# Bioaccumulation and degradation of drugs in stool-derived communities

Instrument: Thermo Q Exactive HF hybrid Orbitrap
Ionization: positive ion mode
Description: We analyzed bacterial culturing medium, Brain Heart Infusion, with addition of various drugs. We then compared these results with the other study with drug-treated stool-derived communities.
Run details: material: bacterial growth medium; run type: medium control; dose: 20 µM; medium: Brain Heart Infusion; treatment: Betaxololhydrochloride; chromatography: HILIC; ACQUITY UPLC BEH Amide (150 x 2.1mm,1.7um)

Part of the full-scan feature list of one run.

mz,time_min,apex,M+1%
137.071,2.04,4.4e5,-
240.102,2.04,4.1e5,-
228.171,2.05,1.3e6,-
327.239,2.05,6.7e5,-
166.134,2.05,6.1e5,-
244.097,2.05,3.6e5,-
251.114,2.05,3.3e5,-
445.245,2.05,1.2e6,61
540.376,2.05,8.9e5,29
303.134,2.05,8.0e5,-
348.156,2.05,7.6e5,-
332.208,2.05,5.5e5,-
233.059,2.05,5.2e5,-
208.108,2.05,4.0e5,-
148.061,2.05,3.5e5,-
378.239,2.06,3.2e6,24
452.251,2.06,1.7e6,25
249.091,2.06,1.4e6,-
401.276,2.06,1.1e6,20
496.324,2.06,8.2e5,35
126.078,2.06,6.7e5,-
101.071,2.06,6.1e5,-
228.098,2.06,5.8e5,-
523.361,2.06,5.4e5,-
316.187,2.06,4.5e5,-
225.160,2.06,4.0e5,-
436.292,2.06,3.8e5,-
417.250,2.06,3.7e5,-
98.830,2.06,3.3e5,-
211.144,2.07,2.5e6,12
498.329,2.07,2.0e6,25
131.118,2.07,1.9e6,-
232.118,2.07,1.5e6,-
213.123,2.07,1.1e6,-
392.182,2.07,6.2e5,-
678.419,2.07,5.8e5,-
324.146,2.07,4.7e5,-
126.066,2.07,4.7e5,-
435.261,2.07,4.1e5,-
301.249,2.07,4.0e5,-
186.113,2.07,3.5e5,-
199.108,2.07,3.3e5,-
140.071,2.07,3.0e6,-
268.129,2.07,2.1e6,13
113.071,2.07,2.0e6,-
174.124,2.07,1.4e6,-
151.087,2.07,1.2e6,-
158.081,2.07,6.6e5,-
243.080,2.07,5.0e5,-
273.145,2.07,4.8e5,-
157.097,2.07,4.8e5,-
684.372,2.07,4.5e5,-
174.113,2.07,4.1e5,-
411.224,2.07,3.7e5,-
635.329,2.07,3.4e5,-
171.113,2.08,3.6e6,-
60.045,2.08,2.2e6,-
210.113,2.08,1.5e6,-
155.118,2.08,1.4e6,-
106.087,2.08,1.4e6,-
282.193,2.08,1.2e6,-
239.085,2.08,1.2e6,-
238.119,2.08,1.1e6,-
415.292,2.08,9.7e5,22
532.313,2.08,8.8e5,-
185.129,2.08,7.4e5,-
359.208,2.08,7.2e5,-
172.108,2.08,6.1e5,-
154.109,2.08,5.8e5,-
429.235,2.08,4.7e5,-
366.225,2.08,4.4e5,-
126.092,2.08,4.1e5,-
149.108,2.08,3.6e5,-
296.197,2.08,3.4e5,-
314.092,2.09,4.1e6,12
273.127,2.09,2.6e6,14
377.146,2.09,2.4e6,20
172.097,2.09,1.4e6,-
319.166,2.09,1.4e6,23
270.218,2.09,9.8e5,-
414.224,2.09,9.5e5,-
143.118,2.09,8.0e5,-
285.155,2.09,7.5e5,-
708.430,2.09,5.4e5,45
150.066,2.09,4.5e5,-
288.101,2.09,3.6e5,-
388.292,2.10,1.7e6,18
176.128,2.10,1.3e6,-
337.224,2.10,9.1e5,-
304.202,2.10,4.8e5,-
742.450,2.10,4.1e5,-
459.264,2.10,4.0e5,-
317.152,2.10,3.7e5,-
485.345,2.10,3.7e6,25
86.097,2.10,3.2e6,-
231.116,2.10,2.6e6,-
199.144,2.10,1.6e6,-
159.113,2.10,1.2e6,-
252.182,2.10,1.2e6,-
229.155,2.10,9.2e5,-
